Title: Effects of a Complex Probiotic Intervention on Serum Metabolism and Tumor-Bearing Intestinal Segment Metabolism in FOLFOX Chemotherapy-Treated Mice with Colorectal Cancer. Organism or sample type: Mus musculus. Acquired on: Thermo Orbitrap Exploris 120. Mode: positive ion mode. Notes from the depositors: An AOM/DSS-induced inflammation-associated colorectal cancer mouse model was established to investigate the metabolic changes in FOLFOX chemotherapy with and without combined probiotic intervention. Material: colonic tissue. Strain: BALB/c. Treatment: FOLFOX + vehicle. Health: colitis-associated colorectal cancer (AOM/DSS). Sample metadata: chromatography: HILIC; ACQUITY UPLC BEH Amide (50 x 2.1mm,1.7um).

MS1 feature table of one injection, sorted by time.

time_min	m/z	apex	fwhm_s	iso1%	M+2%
0.77	314.341	2.7e5	8	-	-
0.77	148.039	2.6e5	10	-	-
0.77	813.681	2.5e5	15	-	-
0.77	570.457	2.4e5	39	-	-
0.77	114.091	2.3e5	25	-	-
0.77	365.203	2.1e5	5	-	-
0.78	274.274	2.2e6	21	19	-
0.78	398.290	9.0e5	7	24	-
0.78	175.086	7.3e5	23	-	-
0.78	731.607	7.2e5	15	-	-
0.78	234.123	4.1e5	4	-	-
0.78	870.656	3.3e5	9	45	-
0.78	291.080	3.1e5	5	-	-
0.78	190.089	2.9e5	10	-	-
0.78	130.086	2.9e5	20	-	-
0.78	219.076	2.6e5	11	-	-
0.79	242.284	3.0e6	7	20	-
0.79	167.081	5.0e5	26	-	-
0.79	211.119	2.7e5	7	-	-
0.79	801.584	2.7e5	7	-	-
0.79	129.102	2.5e5	29	-	-
0.79	545.272	2.3e5	9	-	-
0.80	346.331	2.9e6	4	22	-
0.80	232.129	1.1e6	5	-	-
0.80	282.119	9.0e5	6	-	-
0.80	214.118	7.7e5	5	-	-
0.80	267.109	6.4e5	6	-	-
0.80	191.081	5.8e5	23	-	-
0.80	729.593	5.4e5	16	-	-
0.80	233.092	5.3e5	22	-	-
0.80	497.279	4.4e5	11	-	-
0.80	139.050	4.0e5	5	-	-
0.80	81.045	3.5e5	27	-	-
0.80	122.071	3.4e5	29	-	-
0.80	660.512	3.3e5	10	-	-
0.80	411.187	2.9e5	7	-	-
0.80	513.318	2.8e5	7	-	-
0.80	253.093	2.4e5	7	-	-
0.80	363.253	2.4e5	10	-	-
0.80	165.066	2.2e5	21	-	-
0.81	286.310	1.9e6	7	18	-
0.81	444.332	3.8e5	7	-	-
0.81	426.148	3.7e5	11	-	-
0.81	416.388	2.7e5	7	-	-
0.81	349.154	2.5e5	9	-	-
0.81	866.627	2.2e5	9	-	-
0.82	701.561	7.9e5	19	-	-
0.82	125.071	6.4e5	29	-	-
0.82	842.629	5.8e5	13	61	-
0.82	248.124	5.0e5	7	-	-
0.82	440.300	4.3e5	8	-	-
0.82	340.107	3.7e5	20	-	-
0.82	162.055	2.5e5	25	-	-
0.83	110.071	9.1e5	25	-	-
0.83	149.071	6.9e5	21	-	-
0.83	424.342	3.0e5	17	-	-
0.83	299.089	2.9e5	20	-	-
0.83	394.277	2.9e5	13	-	-
0.83	414.285	2.3e5	3	-	-
0.83	309.109	2.2e5	13	-	-
0.84	88.112	2.2e6	33	-	-
0.84	189.066	1.0e6	22	-	-
0.84	393.225	7.5e5	16	24	-
0.84	388.269	5.6e5	17	30	-
0.84	97.076	5.2e5	28	-	-
0.84	88.076	4.5e5	26	-	-
0.84	180.088	4.2e5	5	-	-
0.84	97.040	3.6e5	27	-	-
0.84	146.060	3.3e5	22	-	-
0.84	417.224	2.4e5	5	-	-
0.85	221.092	1.0e6	3	-	-
0.85	204.065	9.5e5	3	-	-
0.85	235.119	8.9e5	7	-	-
0.85	214.253	5.4e5	10	-	-
0.85	409.199	4.7e5	16	-	-
0.85	218.092	4.7e5	19	-	-
0.85	129.066	4.5e5	25	-	-
0.85	118.086	3.7e5	19	-	-
0.85	367.172	2.6e5	8	-	-
0.85	158.060	2.5e5	18	-	-
0.85	746.513	2.2e5	11	-	-
0.87	231.058	1.1e6	26	-	-
0.87	303.166	7.0e5	4	-	-
0.87	258.145	5.4e5	3	-	-
0.87	337.085	2.5e5	21	-	-
0.87	341.122	2.5e5	4	-	-
0.87	174.079	2.4e5	23	-	-
0.87	730.594	2.4e5	9	-	-
0.87	162.077	2.2e5	22	-	-
0.88	326.088	1.8e6	5	15	-
0.88	260.160	1.3e6	3	-	-
0.88	377.230	4.7e5	5	-	-
0.88	207.076	3.9e5	19	-	-
0.88	319.227	3.6e5	4	-	-
0.88	226.159	3.5e5	7	-	-
0.88	290.135	2.8e5	7	-	-
0.88	332.317	2.7e5	5	-	-
0.88	301.216	2.4e5	3	-	-
0.89	400.342	1.4e6	17	-	-
0.89	181.028	1.0e6	20	-	-
0.89	252.109	7.9e5	6	-	-
0.89	272.295	4.2e5	5	-	-
0.89	284.295	3.6e5	7	-	-
0.89	393.204	2.7e5	3	-	-
0.89	104.070	2.7e5	15	-	-
0.90	335.222	1.8e6	7	22	-
0.90	485.287	1.5e6	15	27	-
0.90	317.211	1.5e6	5	23	-
0.90	262.140	1.3e6	5	14	-
0.90	215.102	1.0e6	6	-	-
0.90	467.277	8.9e5	13	24	-
0.90	300.290	7.4e5	4	-	-
0.90	507.269	5.5e5	10	29	-
0.90	371.229	5.4e5	13	-	-
0.90	313.154	5.1e5	8	-	-
0.90	282.279	4.7e5	4	-	-
0.90	341.073	4.1e5	4	-	-
0.90	523.243	3.8e5	11	-	-
0.90	356.104	3.4e5	5	-	-
0.90	247.053	2.3e5	22	-	-
0.90	340.129	2.3e5	4	-	-
0.91	273.090	8.3e5	4	15	-
0.91	240.095	6.3e5	5	-	-
0.91	132.102	6.2e5	23	-	-
0.91	316.284	5.6e5	3	-	-
0.91	256.069	5.4e5	5	-	-
0.91	169.061	3.9e5	21	-	-
0.91	391.188	3.2e5	5	-	-
0.91	375.214	3.0e5	5	-	-
0.91	86.096	2.6e5	21	-	-
0.91	313.274	2.1e5	15	-	-
0.92	423.214	1.8e6	5	24	-
0.92	288.155	1.5e6	5	13	-
0.92	122.081	5.6e5	21	-	-
0.92	126.102	3.3e5	24	-	-
0.92	278.135	3.0e5	5	-	-
0.92	239.186	2.7e5	3	-	-
0.92	326.111	2.6e5	6	-	-
0.92	142.035	2.6e5	19	-	-
0.92	449.266	2.3e5	13	-	-
0.93	75.100	7.0e5	31	-	-
0.93	199.999	7.0e5	17	-	-
0.93	177.066	5.7e5	24	-	-
0.93	446.399	5.3e5	4	-	-
0.93	432.420	5.0e5	5	40	-
0.93	401.346	3.7e5	17	-	-
0.93	144.982	2.6e5	17	-	-
0.93	113.046	2.4e5	21	-	-
0.93	193.108	2.2e5	10	-	-
0.94	186.221	2.7e6	7	14	-
0.94	170.092	1.7e6	11	8	-
0.94	70.029	1.5e6	27	-	-
0.94	271.140	2.6e5	6	-	-
0.94	448.415	2.1e5	4	-	-
0.95	248.124	8.1e5	4	-	-
0.95	286.080	3.8e5	4	-	-
0.95	270.106	3.0e5	3	-	-
0.97	283.103	1.6e6	8	12	-
0.97	200.996	3.8e5	27	-	-
0.97	176.074	2.4e5	11	-	-
0.98	321.059	9.9e5	6	11	-
0.98	199.001	9.1e5	24	-	-
0.98	305.085	5.6e5	6	-	-
0.98	124.024	2.6e5	17	-	-
0.98	119.081	2.5e5	4	-	-
0.98	167.048	2.4e5	21	-	-
0.99	165.051	1.6e6	19	-	-
0.99	272.160	1.2e6	9	12	-
0.99	334.155	1.2e6	4	22	-
0.99	140.002	8.6e5	19	-	-
0.99	74.060	6.7e5	19	-	-
0.99	72.081	3.0e5	25	-	-
0.99	247.119	2.8e5	7	-	-
0.99	88.050	2.8e5	22	-	-
0.99	184.003	2.4e5	12	-	-
1.00	150.112	1.0e6	5	-	-
1.00	158.165	4.6e5	19	-	-
1.00	183.061	3.7e5	18	-	-
1.01	307.075	1.0e6	6	-	-
1.01	375.130	4.0e5	7	23	-
1.01	300.253	2.9e5	9	-	-
1.01	161.071	2.4e5	25	-	-
1.02	232.129	2.3e6	4	10	-
1.02	184.064	8.6e5	6	-	-
1.02	270.085	6.4e5	3	-	-
1.02	254.111	5.8e5	4	-	-
1.02	140.118	5.3e5	26	-	-
1.03	130.159	2.0e6	6	8	-
1.03	87.055	5.8e5	27	-	-
1.03	326.215	5.3e5	10	-	-
1.03	239.102	4.6e5	5	-	-
1.03	139.050	3.3e5	5	-	-
1.03	350.211	3.1e5	7	-	-
1.03	305.153	2.7e5	11	-	-
1.03	175.050	2.5e5	20	-	-
1.04	83.060	2.1e6	31	-	-
1.04	416.301	1.3e6	4	25	-
1.04	262.140	8.5e5	5	-	-
1.04	90.091	3.6e5	32	-	-
1.04	96.922	3.1e5	5	-	-
1.04	174.066	2.2e5	21	-	-
1.04	112.896	2.2e5	6	-	-
1.05	136.062	1.4e6	6	-	-
1.05	650.439	3.4e5	12	30	-
1.05	156.984	2.5e5	5	-	-
1.05	126.066	2.3e5	15	-	-
1.06	79.230	4.5e5	2	-	-
1.06	279.170	3.2e5	10	-	-
1.08	235.108	1.3e6	13	-	-
1.08	733.996	7.9e5	8	-	-
1.08	731.999	6.9e5	8	-	-
1.08	79.452	6.3e5	3	-	-
1.08	735.993	6.2e5	8	-	-
1.08	739.101	6.0e5	9	-	-
1.08	743.095	5.7e5	9	-	-
1.08	79.008	5.5e5	3	-	-
1.08	204.097	5.0e5	3	-	-
1.08	267.058	4.2e5	4	-	-
1.08	737.990	4.1e5	7	-	-
1.08	718.021	3.6e5	8	-	-
1.08	737.104	3.4e5	7	-	-
1.08	716.024	3.3e5	9	-	-
1.08	281.170	2.4e5	5	-	-
1.08	226.080	2.4e5	3	-	-
1.09	236.113	2.3e6	7	9	-
1.09	741.098	7.3e5	8	-	-
1.09	730.002	3.4e5	8	-	-
1.09	720.019	3.2e5	10	-	-
1.09	745.092	2.8e5	8	-	-
1.10	204.086	2.0e6	7	10	-
1.10	186.076	7.4e5	8	-	-
1.10	503.051	3.0e5	7	-	-
1.10	344.041	3.0e5	9	-	-
1.10	315.106	2.5e5	4	-	-
1.11	177.043	2.8e6	8	-	-
1.11	285.047	2.8e6	6	-	-
1.11	179.040	2.5e6	9	-	-
1.11	707.076	2.4e6	9	6	-
1.11	336.053	2.2e6	9	-	-
1.11	113.034	2.2e6	5	4	-
1.11	245.077	2.0e6	5	11	-
1.11	283.050	1.8e6	6	-	-
1.11	287.044	1.7e6	6	-	-
1.11	342.044	1.5e6	9	-	-
1.11	721.055	1.4e6	9	-	-
1.11	446.053	1.1e6	8	-	-
1.11	79.230	1.1e6	7	-	-
1.11	499.057	9.7e5	7	-	-
1.11	444.056	9.5e5	7	20	-
1.11	79.008	9.1e5	6	-	-
1.11	79.452	8.3e5	6	-	-
1.11	181.037	8.1e5	8	-	-
1.11	553.058	7.5e5	5	-	-
1.11	497.060	7.5e5	7	-	-
1.11	501.054	7.4e5	7	-	-
1.11	658.066	7.1e5	6	-	-
1.11	286.103	6.8e5	6	11	-
1.11	448.051	6.8e5	7	-	-
1.11	393.050	6.0e5	6	-	-
1.11	662.060	5.3e5	6	-	-
1.11	262.103	4.9e5	5	-	-
1.11	872.076	4.7e5	7	-	-
1.11	605.063	4.6e5	6	57	-
1.11	79.674	4.5e5	7	-	-
1.11	78.786	4.5e5	7	-	-
1.11	442.059	3.7e5	9	-	-
1.11	550.062	3.5e5	5	-	-
1.11	395.047	3.2e5	5	-	-
1.11	664.057	3.0e5	7	-	-
1.11	389.056	3.0e5	6	-	-
1.11	495.062	2.8e5	5	-	-
1.11	232.044	2.7e5	8	-	-
1.11	450.047	2.5e5	10	-	-
1.11	676.092	2.5e5	3	60	-
1.11	674.095	2.5e5	4	-	-
1.11	675.093	2.4e5	4	-	-
1.11	230.046	2.2e5	7	-	-
1.11	339.047	2.2e5	7	-	-
1.12	552.060	8.0e5	5	-	-
1.12	660.064	7.4e5	5	-	-
1.12	554.057	6.3e5	6	50	40
1.12	391.053	6.2e5	7	-	-
1.12	289.041	5.8e5	6	-	-
1.12	873.074	5.4e5	16	-	-
1.12	874.073	5.3e5	16	73	47
1.12	607.060	5.3e5	7	35	65
1.12	551.061	4.5e5	8	-	-
1.12	656.069	4.4e5	6	-	-
1.12	723.052	2.9e5	11	-	-
1.12	603.065	2.7e5	5	52	-
1.12	871.077	2.7e5	15	-	-
1.13	222.097	7.6e5	9	-	-
1.13	154.061	4.4e5	7	-	-
1.15	138.043	2.4e6	2	-	-
1.15	257.113	4.1e5	7	-	-
1.16	184.112	2.9e5	3	-	-
1.18	218.081	1.1e6	8	14	-
1.18	496.420	2.6e5	64	-	-
1.18	176.070	2.2e5	13	-	-
1.19	244.079	7.9e5	11	-	-
1.19	260.053	6.5e5	6	-	-
1.19	1190.095	5.8e5	11	-	-
1.19	505.408	3.4e5	16	-	-
1.19	821.069	2.7e5	17	-	-
1.20	1196.086	8.1e5	12	-	-
1.20	210.134	7.7e5	9	-	-
1.20	361.991	5.5e5	6	-	-
1.20	178.072	4.5e5	7	-	-
1.20	168.051	3.6e5	5	-	-
1.20	380.117	3.5e5	3	-	-
1.20	346.018	3.3e5	7	-	-
1.20	200.078	3.2e5	5	-	-
1.20	804.550	3.1e5	7	-	-
1.20	377.966	2.9e5	5	-	-
1.20	823.067	2.4e5	7	-	-
1.20	506.419	2.2e5	8	-	-
1.21	227.125	1.2e6	5	-	-
1.21	115.063	1.1e6	7	-	-
1.21	1192.092	8.7e5	11	20	-
1.21	154.072	7.6e5	7	-	-
1.21	1198.083	5.3e5	11	-	-
1.21	567.143	3.4e5	5	-	-
1.21	526.431	3.1e5	34	-	-
1.21	510.452	2.8e5	13	-	-
1.22	119.035	1.9e6	9	10	-
1.22	251.101	5.4e5	5	-	-
1.22	409.123	4.7e5	5	-	-
1.22	508.435	3.2e5	9	-	-
1.22	160.061	3.1e5	8	-	-
1.22	652.337	3.0e5	5	47	-
1.22	1188.096	2.6e5	11	-	-
1.22	212.958	2.3e5	7	-	-
1.22	572.334	2.3e5	8	-	-
1.23	311.040	9.2e5	7	-	-
1.23	819.072	3.1e5	16	-	-
1.23	160.024	2.3e5	7	-	-
1.23	157.076	2.2e5	9	-	-
1.24	139.050	1.3e6	8	-	-
1.24	137.060	1.2e6	4	-	-
1.24	137.028	7.8e5	6	-	-
1.24	110.035	5.0e5	8	-	-
1.25	137.034	1.3e6	7	-	-
1.25	1194.090	9.2e5	11	-	-
1.25	248.124	7.6e5	5	-	-
1.25	211.996	4.1e5	9	-	-
1.25	243.944	3.7e5	9	-	-
1.25	348.035	3.0e5	6	-	-
1.25	540.446	2.8e5	66	-	-
1.25	136.038	2.3e5	7	-	-
1.26	137.056	1.6e6	7	-	-
1.26	227.970	5.2e5	10	-	-
1.26	286.080	2.6e5	4	-	-
1.33	180.032	2.6e6	3	-	-
1.33	79.008	4.3e5	7	-	-
1.33	176.038	3.7e5	3	-	-
1.33	335.221	3.7e5	9	-	-
1.33	337.237	3.0e5	4	-	-
1.34	261.088	1.2e6	3	-	-
1.34	375.144	1.0e6	2	-	-
1.34	733.996	8.2e5	3	-	-
1.34	741.098	7.4e5	3	-	-
1.34	128.143	6.1e5	5	-	-
1.34	739.101	6.0e5	3	-	-
1.34	731.999	5.9e5	3	-	-
1.34	735.993	5.9e5	3	-	-
1.34	743.095	5.2e5	3	-	-
1.34	745.092	4.4e5	3	-	-
1.34	737.990	4.0e5	3	-	-
1.34	720.019	3.3e5	3	-	-
1.34	737.103	3.3e5	2	-	-
1.34	730.002	3.0e5	3	-	-
1.35	279.170	2.6e6	3	17	-
1.35	295.066	1.9e6	7	-	-
1.35	482.421	1.8e6	12	31	-
1.35	504.405	8.4e5	15	-	-
1.35	554.287	6.2e5	5	32	-
1.35	258.108	5.8e5	9	-	-
1.35	218.113	5.1e5	5	-	-
1.35	140.118	4.9e5	30	-	-
1.35	256.069	4.8e5	6	-	-
1.35	220.096	3.9e5	3	-	-
1.35	409.198	3.8e5	9	-	-
1.35	240.095	3.7e5	7	-	-
1.35	343.295	3.5e5	4	-	-
1.35	156.984	3.1e5	7	-	-
1.35	531.289	3.0e5	8	-	-
1.35	167.081	3.0e5	9	-	-
1.35	241.129	2.8e5	6	-	-
1.35	415.208	2.3e5	3	-	-
1.36	480.405	2.7e6	7	34	-
1.36	258.145	1.9e6	9	15	-
1.36	235.107	1.2e6	13	-	-
1.36	218.081	7.8e5	11	-	-
1.36	127.123	7.2e5	20	-	-
1.36	162.066	6.0e5	24	-	-
1.36	181.009	5.4e5	7	-	-
1.36	196.983	5.4e5	7	-	-
1.36	393.224	3.1e5	9	-	-
1.36	428.342	3.0e5	5	-	-
1.36	183.101	2.6e5	7	-	-
